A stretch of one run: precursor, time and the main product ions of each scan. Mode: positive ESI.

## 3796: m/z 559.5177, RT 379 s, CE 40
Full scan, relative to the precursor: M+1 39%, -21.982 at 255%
82.9268|6
301.7894|11
527.9890|6
559.5196|100

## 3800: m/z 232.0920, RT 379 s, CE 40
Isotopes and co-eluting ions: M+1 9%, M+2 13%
51.2160|8
57.9835|8
64.5500|8
100.7055|7
108.7754|7
232.0922|100

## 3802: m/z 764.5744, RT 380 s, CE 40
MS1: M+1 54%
60.0817|8
102.1283|100

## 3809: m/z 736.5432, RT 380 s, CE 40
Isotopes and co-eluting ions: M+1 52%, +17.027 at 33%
57.0708|3
74.0973|100
88.1131|5
301.7839|2
327.0783|2
495.2679|2
663.4540|3

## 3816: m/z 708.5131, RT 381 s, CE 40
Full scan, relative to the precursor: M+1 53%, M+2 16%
57.0710|59
88.1128|22
301.8005|20
327.0789|100
383.1415|63
439.2043|75
495.2681|69
551.3313|28
607.3911|59
663.4521|56

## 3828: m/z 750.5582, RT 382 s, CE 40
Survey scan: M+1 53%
88.1128|100

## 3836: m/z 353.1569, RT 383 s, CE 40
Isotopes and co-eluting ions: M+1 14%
79.8819|3
80.9491|4
90.9776|4
154.1233|4
301.7881|14
301.8222|5
353.1573|100

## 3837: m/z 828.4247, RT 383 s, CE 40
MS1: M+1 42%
91.9605|50
104.9125|58
168.0223|55
172.8220|61
301.8057|83
567.0821|59
572.6008|52
828.4225|100

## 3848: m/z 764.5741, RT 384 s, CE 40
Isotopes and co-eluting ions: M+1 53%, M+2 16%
60.0816|9
102.1283|100

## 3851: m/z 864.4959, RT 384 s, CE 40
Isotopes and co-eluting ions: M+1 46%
95.3783|77
121.3032|81
181.2618|79
301.7837|100
313.0312|84

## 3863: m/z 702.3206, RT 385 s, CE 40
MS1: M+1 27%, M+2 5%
89.0601|26
192.9280|22
301.7947|42
610.8924|21
645.5237|21
702.3224|100

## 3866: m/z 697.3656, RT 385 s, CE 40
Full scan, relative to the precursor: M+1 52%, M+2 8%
57.0708|100
59.0614|67
186.9726|64
459.9183|67

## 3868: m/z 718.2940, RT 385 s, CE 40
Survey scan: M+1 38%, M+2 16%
68.0969|74
190.2279|89
218.9774|84
292.2754|85
301.8066|100
583.1750|77
638.4238|93

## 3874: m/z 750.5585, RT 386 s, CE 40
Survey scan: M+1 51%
88.1128|100

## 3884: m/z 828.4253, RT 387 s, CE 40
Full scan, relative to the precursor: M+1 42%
249.7514|27
264.3165|27
301.7687|36
301.8041|44
564.2310|28
828.4214|100

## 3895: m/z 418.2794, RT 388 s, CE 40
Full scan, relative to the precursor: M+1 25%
88.1128|100
201.8322|12
301.7910|43
354.6579|14

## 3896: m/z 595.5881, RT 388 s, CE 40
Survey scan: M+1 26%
50.0536|6
59.0613|100
301.7991|7
392.3771|6

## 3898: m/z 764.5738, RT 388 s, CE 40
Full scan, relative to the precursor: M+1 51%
60.0816|9
102.1283|100

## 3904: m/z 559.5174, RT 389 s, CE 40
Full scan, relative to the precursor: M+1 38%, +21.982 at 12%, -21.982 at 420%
59.0615|11
164.7975|7
260.2701|7
301.7874|25
425.4790|8
559.5181|100

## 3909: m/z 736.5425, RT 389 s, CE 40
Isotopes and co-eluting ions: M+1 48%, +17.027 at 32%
57.0710|3
73.0377|2
74.0973|100
88.1132|2
187.0573|2
193.1890|2
301.8076|2
327.0793|3
439.2000|3
495.2680|3

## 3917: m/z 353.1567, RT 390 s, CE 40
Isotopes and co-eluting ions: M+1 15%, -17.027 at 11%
233.1157|5
301.7896|8
340.7217|6
353.1567|100

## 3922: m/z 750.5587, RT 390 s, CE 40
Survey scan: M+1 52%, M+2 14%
88.1128|100

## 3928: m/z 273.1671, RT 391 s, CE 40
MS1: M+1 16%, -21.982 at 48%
71.4685|7
84.6137|8
102.1285|13
126.1392|7
168.6231|8
201.5366|7
273.1673|100

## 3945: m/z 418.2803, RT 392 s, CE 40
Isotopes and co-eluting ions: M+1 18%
86.2452|14
88.1128|100
95.8452|15
109.2626|13
166.4899|12
233.7461|13
236.4511|15
301.8006|29

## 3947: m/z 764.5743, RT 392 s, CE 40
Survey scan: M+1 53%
60.0817|8
102.1284|100

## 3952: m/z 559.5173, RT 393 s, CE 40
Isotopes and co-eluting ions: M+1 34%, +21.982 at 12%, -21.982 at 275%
165.9484|8
301.7668|9
301.8015|22
559.5165|100

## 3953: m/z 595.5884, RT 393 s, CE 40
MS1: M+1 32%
59.0613|100
84.4274|8
101.1688|8
186.2197|8

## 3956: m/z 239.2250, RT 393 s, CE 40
301.7917|100
590.1956|57
847.1282|56
1584.0116|53
2396.4043|59
2654.3752|59

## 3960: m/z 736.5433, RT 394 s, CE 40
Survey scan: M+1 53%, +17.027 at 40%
57.0709|5
74.0973|100
88.1133|2
204.9526|2
277.7176|2
301.7805|3
495.2591|3
607.3878|2

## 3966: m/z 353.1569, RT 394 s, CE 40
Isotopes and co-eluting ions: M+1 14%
80.9487|7
127.0963|4
156.9214|4
210.0978|3
301.7837|5
336.8387|4
353.1576|100

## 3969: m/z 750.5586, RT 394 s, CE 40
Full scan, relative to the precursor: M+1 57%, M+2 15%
88.1128|100

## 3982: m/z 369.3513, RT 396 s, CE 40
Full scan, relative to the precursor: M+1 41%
67.0551|23
83.0861|22
95.0866|43
109.1018|29
113.0604|32
147.1174|44
161.1331|30
301.8051|29
324.3287|22
369.3494|100

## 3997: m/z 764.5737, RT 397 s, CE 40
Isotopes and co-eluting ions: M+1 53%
60.0817|9
102.1283|100

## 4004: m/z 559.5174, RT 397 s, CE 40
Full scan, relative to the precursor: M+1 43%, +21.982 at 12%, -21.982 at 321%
55.2685|9
70.4181|11
74.3333|9
215.2263|11
301.7870|30
431.5910|9
559.5181|100

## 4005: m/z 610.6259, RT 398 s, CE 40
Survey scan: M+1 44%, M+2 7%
125.9183|16
282.2781|100
299.3082|27
301.7957|65
310.3114|66
455.8475|18
565.5632|32
571.4951|18

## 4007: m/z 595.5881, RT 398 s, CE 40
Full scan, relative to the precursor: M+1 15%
54.3198|8
54.8889|8
59.0613|100
65.6956|8
66.6327|8
76.6354|9
83.7384|9
165.7374|9
185.1844|9
301.8058|12

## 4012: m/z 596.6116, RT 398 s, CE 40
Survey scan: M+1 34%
59.0614|75
81.0121|22
102.1283|31
281.2973|28
282.2795|100
301.7830|24
309.3284|26
310.3113|73
320.7949|17
565.5680|43

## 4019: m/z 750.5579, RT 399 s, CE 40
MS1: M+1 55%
88.1128|100

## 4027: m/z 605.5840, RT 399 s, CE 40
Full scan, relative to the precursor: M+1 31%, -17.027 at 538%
57.0709|43
95.8551|39
156.9190|34
299.2599|77
301.7907|60
320.1787|43
346.3347|100
372.0346|38
517.4623|57
570.5498|90

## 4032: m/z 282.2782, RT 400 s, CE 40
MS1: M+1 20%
57.0706|8
58.0456|5
264.0661|5
282.2785|100

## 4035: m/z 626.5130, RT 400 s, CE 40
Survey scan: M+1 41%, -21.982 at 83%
59.0614|100
88.1131|64
176.1539|27
177.0714|25
301.7995|81
405.0497|26

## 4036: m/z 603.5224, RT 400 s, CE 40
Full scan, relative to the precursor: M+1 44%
54.8115|21
85.7169|23
107.4564|22
118.4170|24
130.1372|23
266.6873|25
270.6092|24
301.8015|100
603.5168|79

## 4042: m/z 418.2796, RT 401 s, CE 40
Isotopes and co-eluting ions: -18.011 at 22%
88.1127|100
140.9597|14
231.1488|14
393.7787|16

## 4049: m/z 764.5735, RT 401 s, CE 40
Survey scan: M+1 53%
60.0817|9
102.1283|100

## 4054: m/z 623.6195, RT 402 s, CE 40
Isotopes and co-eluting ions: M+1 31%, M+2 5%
59.0613|100

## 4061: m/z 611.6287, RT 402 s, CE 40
71.0861|30
135.9992|27
224.0410|26
282.2818|86
283.2828|89
301.7944|94
305.7495|28
310.3088|55
311.3146|92
566.5706|100

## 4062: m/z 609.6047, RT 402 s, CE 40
78.0377|26
138.0301|26
157.8560|25
282.2798|93
301.7904|44
310.3118|100
327.3342|31
459.4846|27
504.8811|24
565.5657|62

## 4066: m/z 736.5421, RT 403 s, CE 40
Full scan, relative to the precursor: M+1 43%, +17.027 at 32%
57.0711|4
74.0972|100
88.1133|8
301.7774|4
301.8139|4
318.3837|2
343.2337|2
367.7167|2
439.2084|4
607.3847|3

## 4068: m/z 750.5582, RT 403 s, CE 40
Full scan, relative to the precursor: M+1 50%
88.1128|100

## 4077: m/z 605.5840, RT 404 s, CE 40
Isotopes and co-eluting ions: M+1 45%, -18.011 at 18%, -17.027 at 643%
57.0345|45
57.0708|84
69.0709|78
83.0867|39
95.0861|51
299.2579|84
301.7911|79
346.3319|100
517.4604|67
570.5439|41

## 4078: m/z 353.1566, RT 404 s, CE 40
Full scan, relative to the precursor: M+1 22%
126.8363|4
154.1226|6
249.9722|4
301.7784|7
301.8141|8
308.7763|4
353.1571|100

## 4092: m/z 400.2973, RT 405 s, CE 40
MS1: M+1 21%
79.9524|13
88.1127|100
301.7985|14
332.1844|13

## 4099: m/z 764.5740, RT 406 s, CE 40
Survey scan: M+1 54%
60.0817|9
102.1283|100

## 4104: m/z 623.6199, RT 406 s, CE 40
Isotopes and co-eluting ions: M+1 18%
59.0613|100
207.7937|2
301.7712|3
301.8052|4

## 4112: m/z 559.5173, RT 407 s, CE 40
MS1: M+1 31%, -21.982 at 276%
117.0744|8
124.1289|9
139.1306|9
250.1282|10
301.7878|29
492.5926|10
559.5192|100

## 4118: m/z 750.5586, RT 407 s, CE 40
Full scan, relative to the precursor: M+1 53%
88.1128|100

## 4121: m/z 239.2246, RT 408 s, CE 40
301.8022|100
705.7152|63
2183.9102|81
2777.0996|76

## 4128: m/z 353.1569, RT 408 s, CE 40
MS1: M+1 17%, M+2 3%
79.9647|3
108.9408|3
154.1236|4
172.0418|4
301.8021|8
353.1577|100

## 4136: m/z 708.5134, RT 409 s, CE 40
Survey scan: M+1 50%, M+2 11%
57.0710|62
215.2692|28
301.7709|48
301.8099|44
327.0791|100
383.1402|68
439.2043|75
495.2668|93
607.3948|100
663.4549|63

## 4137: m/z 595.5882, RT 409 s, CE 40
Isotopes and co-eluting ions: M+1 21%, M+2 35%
55.0611|9
59.0613|100
245.8466|10
254.8546|10
277.8197|10
301.8110|10
372.0294|9
526.3666|12
586.6478|9

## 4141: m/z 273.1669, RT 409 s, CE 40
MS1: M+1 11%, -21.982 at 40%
82.0199|6
102.1284|7
236.2991|6
273.1670|100

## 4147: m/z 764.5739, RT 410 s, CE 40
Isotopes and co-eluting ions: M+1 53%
60.0817|9
102.1283|100

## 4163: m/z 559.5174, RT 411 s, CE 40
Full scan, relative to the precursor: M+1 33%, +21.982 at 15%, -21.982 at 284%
101.9171|7
145.1030|9
154.9504|8
200.0168|8
258.0100|8
274.7165|9
301.7746|9
301.8092|12
488.1918|9
559.5191|100

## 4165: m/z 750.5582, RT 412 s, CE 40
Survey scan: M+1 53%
88.1128|100

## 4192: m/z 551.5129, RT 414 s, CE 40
57.0709|41
107.0496|100
108.0529|64
149.0601|44
150.0636|41
151.0656|26
301.7929|41
327.0780|43
383.1401|29
495.2638|67

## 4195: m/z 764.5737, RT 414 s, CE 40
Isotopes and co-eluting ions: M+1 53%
60.0817|8
102.1283|100

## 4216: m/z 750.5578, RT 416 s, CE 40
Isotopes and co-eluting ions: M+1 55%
88.1128|100
102.1283|11

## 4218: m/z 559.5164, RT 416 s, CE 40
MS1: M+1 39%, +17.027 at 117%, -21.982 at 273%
68.0278|6
92.9922|6
113.0587|7
126.1305|7
301.8043|8
559.5168|100

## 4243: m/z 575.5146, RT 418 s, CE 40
51.0745|69
60.9136|72
63.0589|65
66.0888|70
109.0239|71
123.0063|93
210.9720|80
246.7708|72
301.7819|100
319.1209|80

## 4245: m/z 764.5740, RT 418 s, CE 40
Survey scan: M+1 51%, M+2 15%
60.0817|9
102.1283|100

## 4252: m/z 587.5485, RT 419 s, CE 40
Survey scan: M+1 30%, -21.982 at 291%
107.9736|7
134.0727|6
140.8335|6
301.7783|24
327.0982|7
460.1096|7
474.2825|6
587.5480|100

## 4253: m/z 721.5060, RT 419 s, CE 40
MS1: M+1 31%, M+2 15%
59.0613|100
88.1134|2
121.1377|2
219.8215|2
232.7782|2
301.7849|3
406.7085|3
475.2271|2
677.5982|2

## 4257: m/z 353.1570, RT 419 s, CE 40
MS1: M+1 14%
80.9491|4
85.0489|3
154.1230|5
286.2682|5
301.7721|6
349.6555|3
353.1577|100

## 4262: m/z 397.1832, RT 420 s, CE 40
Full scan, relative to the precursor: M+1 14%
87.8700|7
198.8585|7
301.7987|9
397.1831|100

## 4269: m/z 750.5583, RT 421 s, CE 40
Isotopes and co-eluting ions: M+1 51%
88.1128|100

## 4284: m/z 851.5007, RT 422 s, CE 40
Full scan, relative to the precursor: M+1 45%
67.0553|49
69.0710|77
81.0709|57
83.0866|73
95.0865|92
97.1023|100
109.1017|45
301.8033|63
459.4557|49
495.4796|59

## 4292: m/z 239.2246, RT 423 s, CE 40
275.0320|87
279.4304|85
301.8116|100
1862.0326|93

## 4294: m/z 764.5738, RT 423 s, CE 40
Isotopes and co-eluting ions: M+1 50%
60.0817|9
102.1283|100

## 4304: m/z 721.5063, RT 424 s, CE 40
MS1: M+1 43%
59.0613|100
301.7956|5

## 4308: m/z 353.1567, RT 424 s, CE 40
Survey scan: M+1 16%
130.1612|4
191.2295|4
301.7770|15
353.1576|100

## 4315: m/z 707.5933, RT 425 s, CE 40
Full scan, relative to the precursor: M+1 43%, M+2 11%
59.0613|100
102.1281|4
186.0510|3
195.1402|3
260.2664|3
301.7924|9
338.2724|4
653.0823|3

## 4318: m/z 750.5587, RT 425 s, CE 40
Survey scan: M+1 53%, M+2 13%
88.1128|100
102.1284|2

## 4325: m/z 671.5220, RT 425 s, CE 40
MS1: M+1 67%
110.9539|13
301.7756|39
516.9999|11
587.2829|14
606.0172|13
671.5212|100

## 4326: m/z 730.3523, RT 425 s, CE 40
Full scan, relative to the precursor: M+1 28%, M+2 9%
88.1131|44
118.0265|27
301.7883|45
463.4395|34
674.3713|29
730.3544|100

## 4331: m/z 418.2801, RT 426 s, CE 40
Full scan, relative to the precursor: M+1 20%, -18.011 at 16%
88.1129|100
220.7502|9
301.8011|15
345.1070|11

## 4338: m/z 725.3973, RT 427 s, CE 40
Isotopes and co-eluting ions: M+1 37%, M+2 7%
54.9336|18
57.0709|28
102.8828|20
301.7843|100
340.0060|26

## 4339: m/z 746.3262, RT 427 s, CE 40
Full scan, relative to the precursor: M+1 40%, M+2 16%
63.0496|15
71.0867|17
139.0338|16
209.1309|17
301.7761|100
301.8192|47
356.3019|17
362.3733|19
558.0831|18

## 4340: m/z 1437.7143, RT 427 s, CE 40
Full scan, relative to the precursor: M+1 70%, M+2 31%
301.7993|4
730.2000|3
730.3530|100
730.5044|4
731.3550|3

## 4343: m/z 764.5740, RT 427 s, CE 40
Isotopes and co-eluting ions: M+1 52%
60.0817|9
102.1284|100

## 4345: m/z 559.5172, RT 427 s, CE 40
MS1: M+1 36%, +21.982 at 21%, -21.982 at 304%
59.0613|12
301.7704|15
301.8133|19
312.3232|7
326.3807|7
559.5181|100

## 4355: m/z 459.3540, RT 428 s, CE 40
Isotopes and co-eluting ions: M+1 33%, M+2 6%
59.0613|100
206.8486|6
292.3074|7
301.7849|27
312.2539|5
313.7526|5
345.0188|6
381.3458|8

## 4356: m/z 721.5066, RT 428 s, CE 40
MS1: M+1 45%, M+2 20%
59.0613|100
74.9657|3
129.0932|3
135.0121|3
168.9620|3
193.9745|2
301.7799|3

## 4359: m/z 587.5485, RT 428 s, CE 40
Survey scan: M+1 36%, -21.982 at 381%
75.6421|7
301.8018|35
354.5138|8
357.4539|9
385.5116|8
472.5784|8
587.5520|100

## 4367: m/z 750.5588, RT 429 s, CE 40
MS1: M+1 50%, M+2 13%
88.1128|100

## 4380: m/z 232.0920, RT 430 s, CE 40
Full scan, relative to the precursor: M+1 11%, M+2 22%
69.2873|7
69.9864|7
151.6931|7
232.0927|100

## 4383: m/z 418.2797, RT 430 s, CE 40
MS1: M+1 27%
64.9786|7
88.1130|100
94.9331|8
113.8916|7
301.8027|34
408.3386|8

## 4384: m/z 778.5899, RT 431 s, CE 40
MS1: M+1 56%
74.0972|13
102.1286|4
116.1438|100
219.2122|3

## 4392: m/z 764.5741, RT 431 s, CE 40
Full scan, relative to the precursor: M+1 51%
60.0817|8
102.1283|100

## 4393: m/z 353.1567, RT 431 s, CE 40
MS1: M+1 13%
80.9489|11
154.1239|10
301.7681|5
301.8033|11
324.0703|5
353.1570|100

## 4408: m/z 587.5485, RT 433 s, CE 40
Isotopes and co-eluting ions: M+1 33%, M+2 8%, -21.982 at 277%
66.0807|10
266.3034|9
301.7769|29
301.8183|15
345.3306|9
388.3190|8
548.3127|10
587.5511|100

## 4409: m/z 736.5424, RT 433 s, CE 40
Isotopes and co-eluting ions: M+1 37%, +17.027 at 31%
57.0707|3
74.0973|100
88.1130|3
101.1280|3
165.1239|3
301.7899|4
383.1357|3
561.8815|3
609.2730|3
663.4526|3

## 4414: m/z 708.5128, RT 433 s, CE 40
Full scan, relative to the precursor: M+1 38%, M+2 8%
57.0707|50
301.8058|30
327.0783|98
355.8847|20
383.1406|60
439.2041|100
495.2636|78
607.3871|56
663.4565|49
673.7343|19

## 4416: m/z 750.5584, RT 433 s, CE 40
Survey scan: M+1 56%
88.1128|100

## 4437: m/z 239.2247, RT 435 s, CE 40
222.1522|100
222.3977|90

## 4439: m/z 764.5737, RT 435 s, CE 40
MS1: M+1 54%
60.0816|9
102.1283|100

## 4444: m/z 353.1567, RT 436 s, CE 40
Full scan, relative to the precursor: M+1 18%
80.9487|5
138.0223|3
154.1227|4
301.7881|8
353.1572|100

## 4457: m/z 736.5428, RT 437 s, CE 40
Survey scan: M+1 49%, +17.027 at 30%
57.0711|4
66.0357|3
74.0973|100
88.1135|3
135.9609|3
301.7896|6
545.7267|3

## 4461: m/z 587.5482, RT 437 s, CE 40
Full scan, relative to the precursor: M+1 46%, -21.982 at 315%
98.8523|10
203.7841|9
301.8009|15
587.5496|100

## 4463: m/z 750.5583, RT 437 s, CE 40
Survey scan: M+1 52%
88.1128|100

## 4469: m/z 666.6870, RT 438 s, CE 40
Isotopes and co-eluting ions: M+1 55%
57.0710|4
60.0818|8
102.1283|100
161.0964|40
203.1067|14
217.1595|6
219.1769|3
282.2805|4
310.3117|5
565.5681|5

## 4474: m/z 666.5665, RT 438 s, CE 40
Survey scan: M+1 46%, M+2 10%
57.0709|7
60.0818|10
102.1284|100
161.0962|77
175.1129|6
203.1070|33
217.1586|14
301.7795|8
310.3112|8
529.4626|10

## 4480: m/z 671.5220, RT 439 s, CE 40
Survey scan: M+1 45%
77.9558|7
138.1105|9
148.1713|8
204.8003|8
262.1061|8
301.8022|16
451.3745|18
513.3907|20
569.4560|48
671.5210|100

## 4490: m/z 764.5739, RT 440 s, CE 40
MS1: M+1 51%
60.0817|8
102.1283|100

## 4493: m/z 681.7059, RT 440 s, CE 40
57.0709|6
88.1129|100
89.1161|13
327.0789|5
328.0807|5
439.2053|4
440.2086|5
496.2703|7
608.3954|7
664.4545|6

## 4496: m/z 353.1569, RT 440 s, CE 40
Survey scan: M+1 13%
80.9487|5
171.1479|4
249.1466|3
301.7982|15
353.1575|100

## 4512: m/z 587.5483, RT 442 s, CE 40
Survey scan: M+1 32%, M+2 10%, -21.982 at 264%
122.0233|11
301.7767|24
301.8159|16
587.5499|100

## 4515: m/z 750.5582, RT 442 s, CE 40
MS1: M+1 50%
85.1021|3
88.1128|100
102.1283|10

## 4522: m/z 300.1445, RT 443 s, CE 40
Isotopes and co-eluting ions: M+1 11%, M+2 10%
89.0607|4
93.0580|9
106.0658|49
283.1746|4
300.1448|100

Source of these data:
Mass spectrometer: Thermo Q Exactive HF hybrid Orbitrap
Run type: blank
Title: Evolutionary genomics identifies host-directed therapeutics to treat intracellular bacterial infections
